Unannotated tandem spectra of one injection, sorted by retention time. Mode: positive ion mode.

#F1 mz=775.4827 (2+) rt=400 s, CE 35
- strong, above 10% of base peak: 1455.523	767.471	177.111	173.459	147.384	147.375	147.366	147.358	147.340	133.085

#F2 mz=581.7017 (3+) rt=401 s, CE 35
- strong, above 10% of base peak: 979.671	884.326	537.535	327.199	282.279	221.137	199.124	177.111	173.464	173.455

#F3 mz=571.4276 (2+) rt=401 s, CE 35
- strong, above 10% of base peak: 921.064	563.414	434.447	229.651	221.137	207.341	177.111	173.462	134.089	133.085

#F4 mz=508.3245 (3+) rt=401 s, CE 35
- strong, above 10% of base peak: 1514.538	491.430	243.151	221.138	199.124	177.111	147.374	147.365	147.355	133.085

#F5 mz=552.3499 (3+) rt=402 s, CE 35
- strong, above 10% of base peak: 990.451	985.811	754.684	535.453	283.174	221.137	199.125	177.111	173.466	173.457

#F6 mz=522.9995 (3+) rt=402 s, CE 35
- strong, above 10% of base peak: 562.097	331.844	221.138	177.111	173.461	147.377	147.367	147.359	147.342	133.085

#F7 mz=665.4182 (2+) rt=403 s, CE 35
- strong, above 10% of base peak: 729.762	393.539	309.191	283.175	253.288	221.138	199.125	177.111	173.460	133.085

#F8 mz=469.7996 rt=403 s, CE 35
- strong, above 10% of base peak: 422.061	384.389	355.686	261.077	133.085	126.888	105.069	90.063	89.059	70.947

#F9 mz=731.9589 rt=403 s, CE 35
- strong, above 10% of base peak: 221.138	177.113	133.086	89.060	87.044
- weak, below 10%: 440.671	394.952	311.267	130.005	120.841

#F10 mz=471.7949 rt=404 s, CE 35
- strong, above 10% of base peak: 317.130	303.711	265.246	244.242	189.889	120.086	69.922

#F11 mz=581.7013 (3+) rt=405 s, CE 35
- strong, above 10% of base peak: 537.534	282.278	221.138	177.111	173.461
- weak, below 10%: 1229.644	992.880	895.948	839.964	444.652

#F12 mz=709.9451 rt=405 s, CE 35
- strong, above 10% of base peak: 664.460	552.332	496.272	221.139	177.113	133.086	89.060	87.044
- weak, below 10%: 597.968	191.078

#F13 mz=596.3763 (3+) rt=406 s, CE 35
- strong, above 10% of base peak: 1656.129	1469.026	1053.814	964.983	579.481	283.174	221.137	177.112	173.466	173.457

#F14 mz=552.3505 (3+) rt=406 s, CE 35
- strong, above 10% of base peak: 1148.689	875.450	535.454	466.963	243.150	221.137	199.125	177.112	173.466	173.457

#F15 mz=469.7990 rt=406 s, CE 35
- strong, above 10% of base peak: 316.047	275.067	133.086	89.059	85.101	81.983	74.953	70.065

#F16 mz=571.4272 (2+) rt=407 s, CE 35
- strong, above 10% of base peak: 949.718	623.342	616.203	265.163	244.107	192.516	177.111	173.460	133.085	117.090

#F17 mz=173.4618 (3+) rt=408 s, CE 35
- strong, above 10% of base peak: 467.026	173.462	147.378	147.368	147.357	147.348	147.338	127.122	72.080	70.065

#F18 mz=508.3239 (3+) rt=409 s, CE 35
- strong, above 10% of base peak: 938.064	491.430	450.424	441.899	221.137	212.493	177.111	173.468	173.457	133.085

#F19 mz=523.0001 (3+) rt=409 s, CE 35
- strong, above 10% of base peak: 1019.419	923.283	679.409	561.013	331.846	221.137	199.124	177.111	173.463	133.085

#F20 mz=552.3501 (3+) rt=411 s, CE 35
- strong, above 10% of base peak: 535.456	283.174	221.137	177.111	173.461
- weak, below 10%: 1567.873	1354.986	1029.282	452.378	243.149

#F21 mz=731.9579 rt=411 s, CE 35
- strong, above 10% of base peak: 221.139	177.113	133.086	89.060	87.044
- weak, below 10%: 406.435	353.218	188.815	177.105	88.933

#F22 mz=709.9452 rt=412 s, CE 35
- strong, above 10% of base peak: 664.463	534.952	496.271	283.176	221.139	177.113	133.086	89.060	87.044
- weak, below 10%: 139.849

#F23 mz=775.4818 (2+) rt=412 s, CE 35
- strong, above 10% of base peak: 1112.085	775.489	710.218	355.068	247.491	183.401	177.111	173.464	173.455	133.085

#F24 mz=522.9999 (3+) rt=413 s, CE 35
- strong, above 10% of base peak: 838.371	694.430	221.138	177.111	173.464	147.367	147.358	147.350	147.341	133.085

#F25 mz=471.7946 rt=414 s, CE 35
- strong, above 10% of base peak: 408.442	370.257	361.410	205.244	191.902	163.981	162.186	109.853

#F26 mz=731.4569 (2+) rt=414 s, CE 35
- strong, above 10% of base peak: 1280.112	381.296	221.137	177.111	173.464	147.373	147.365	147.357	147.346	133.085

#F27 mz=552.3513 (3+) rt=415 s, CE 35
- strong, above 10% of base peak: 1130.135	689.380	535.455	369.386	221.137	199.125	177.111	176.187	173.467	173.457

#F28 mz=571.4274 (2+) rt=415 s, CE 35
- strong, above 10% of base peak: 563.416	428.258	221.137	190.015	177.112	173.460	147.364	147.355	147.344	133.085

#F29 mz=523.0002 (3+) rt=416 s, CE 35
- strong, above 10% of base peak: 243.151	221.137	199.125	177.111	173.464	155.098	147.362	147.352	147.343	133.085

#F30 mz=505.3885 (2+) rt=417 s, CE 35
- strong, above 10% of base peak: 813.977	608.380	362.221	308.918	257.003	256.324	221.137	177.111	173.460	133.085

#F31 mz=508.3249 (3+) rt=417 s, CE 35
- strong, above 10% of base peak: 1143.394	640.488	613.766	493.265	491.431	221.138	177.111	173.460	155.098	133.085

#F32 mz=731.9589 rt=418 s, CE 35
- strong, above 10% of base peak: 662.961	587.580	515.870	392.992	307.303	221.139	177.113	133.086	89.060	87.044

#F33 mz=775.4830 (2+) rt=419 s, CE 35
- strong, above 10% of base peak: 1526.838	1225.170	803.887	646.013	512.282	183.529	177.111	173.463	143.969	133.085

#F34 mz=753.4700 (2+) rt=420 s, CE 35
- strong, above 10% of base peak: 750.219	605.303	356.475	341.311	309.190	271.231	221.138	177.112	173.463	133.085

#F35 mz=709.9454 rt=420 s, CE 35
- strong, above 10% of base peak: 664.460	608.394	496.271	440.207	348.734	221.138	177.113	133.086	89.060	87.044

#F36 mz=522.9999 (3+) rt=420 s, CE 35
- strong, above 10% of base peak: 1327.463	1324.381	1210.374	869.813	251.664	199.124	177.111	173.467	173.457	133.085

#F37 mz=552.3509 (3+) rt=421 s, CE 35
- strong, above 10% of base peak: 1044.359	535.452	406.790	221.137	177.112	173.460	147.373	147.366	147.357	147.347

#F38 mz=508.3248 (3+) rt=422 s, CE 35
- strong, above 10% of base peak: 975.361	491.428	177.112	173.461	133.085
- weak, below 10%: 1274.938	1260.254	677.929	377.889	174.554

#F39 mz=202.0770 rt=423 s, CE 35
- strong, above 10% of base peak: 202.077
- weak, below 10%: 189.099	99.929

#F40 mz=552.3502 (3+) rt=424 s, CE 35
- strong, above 10% of base peak: 1591.298	1590.046	1202.918	535.455	384.800	265.166	221.138	177.112	173.466	173.456

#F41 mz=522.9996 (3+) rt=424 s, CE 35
- strong, above 10% of base peak: 934.487	868.230	661.554	483.304	177.111	173.458	147.363	147.354	147.345	133.085

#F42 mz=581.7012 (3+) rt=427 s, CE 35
- strong, above 10% of base peak: 1521.320	1477.642	537.533	282.278	281.294	243.150	221.137	177.112	173.465	173.456

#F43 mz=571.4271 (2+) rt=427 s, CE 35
- strong, above 10% of base peak: 986.728	447.665	428.762	199.124	177.111	173.461	147.379	147.360	147.341	133.085

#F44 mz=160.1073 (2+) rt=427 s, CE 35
- strong, above 10% of base peak: 173.459	160.108	101.059	59.049
- weak, below 10%: 95.571	92.052	90.804	82.908	78.931	62.569

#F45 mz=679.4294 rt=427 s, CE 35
- strong, above 10% of base peak: 519.794	468.469	375.931	357.984	239.958	208.157	151.929	133.086	89.059

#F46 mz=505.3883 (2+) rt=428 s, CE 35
- strong, above 10% of base peak: 547.460	529.480	432.740	421.221	362.222	221.137	177.112	173.464	173.455	133.085

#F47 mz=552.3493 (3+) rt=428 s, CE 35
- strong, above 10% of base peak: 535.454	423.128	334.002	280.775	221.138	177.111	173.463	147.372	147.363	147.354

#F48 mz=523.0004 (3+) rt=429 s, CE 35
- strong, above 10% of base peak: 863.878	744.884	575.945	262.001	221.137	189.812	177.112	173.467	173.458	133.085

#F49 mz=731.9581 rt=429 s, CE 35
- strong, above 10% of base peak: 729.797	347.918	315.133	177.113	175.098	134.089	133.086	133.080	89.060	87.044

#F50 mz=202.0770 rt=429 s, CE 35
- strong, above 10% of base peak: 202.077
- weak, below 10%: 114.867	102.091	55.914

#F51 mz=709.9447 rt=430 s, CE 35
- strong, above 10% of base peak: 664.462	496.272	379.360	177.113	133.086	89.060	87.044
- weak, below 10%: 622.075	544.353	199.126

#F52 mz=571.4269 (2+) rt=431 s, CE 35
- strong, above 10% of base peak: 786.612	631.652	586.186	485.644	361.394	177.111	174.002	173.461	155.810	133.085

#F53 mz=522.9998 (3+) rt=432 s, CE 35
- strong, above 10% of base peak: 686.945	459.274	390.227	356.095	341.649	259.350	221.137	177.111	173.461	133.085

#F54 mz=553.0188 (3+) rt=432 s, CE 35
- strong, above 10% of base peak: 1305.131	721.079	557.699	535.453	512.384	257.122	221.137	203.012	177.112	173.462

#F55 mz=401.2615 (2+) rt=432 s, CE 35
- strong, above 10% of base peak: 479.886	186.925	173.461	157.381	147.377	147.367	147.358	147.348	133.085	89.059

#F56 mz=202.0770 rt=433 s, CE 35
- strong, above 10% of base peak: 202.077	173.466	173.456
- weak, below 10%: 181.862	177.630	162.361	102.091	89.747	71.151	55.663

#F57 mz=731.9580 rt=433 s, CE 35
- strong, above 10% of base peak: 627.773	536.410	302.732	223.824	177.112	133.086	133.081	114.851	89.060	87.044

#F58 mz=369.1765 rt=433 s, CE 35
- strong, above 10% of base peak: 346.128	254.112	197.091	190.180	173.091	169.097	151.951	126.054	116.070	98.060

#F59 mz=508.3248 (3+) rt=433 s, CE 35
- strong, above 10% of base peak: 622.010	491.428	470.482	460.883	425.599	375.637	301.299	177.112	173.464	133.085

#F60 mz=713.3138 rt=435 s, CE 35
- strong, above 10% of base peak: 532.244	475.222	457.212	447.226	429.216	223.109	136.076	89.060
- weak, below 10%: 402.169	312.157

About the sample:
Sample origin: Homo sapiens
Acquired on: Obitrap ID-X Tribrid
Study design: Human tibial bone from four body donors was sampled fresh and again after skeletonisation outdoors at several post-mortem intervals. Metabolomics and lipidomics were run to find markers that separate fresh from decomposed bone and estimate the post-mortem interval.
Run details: method: HILIC, positive ESI, metabolomics; decomposition stage: Fresh; clinical group: deceased body donor; material: tibial bone; time: 2-10 days (fresh, pre-placement)
Data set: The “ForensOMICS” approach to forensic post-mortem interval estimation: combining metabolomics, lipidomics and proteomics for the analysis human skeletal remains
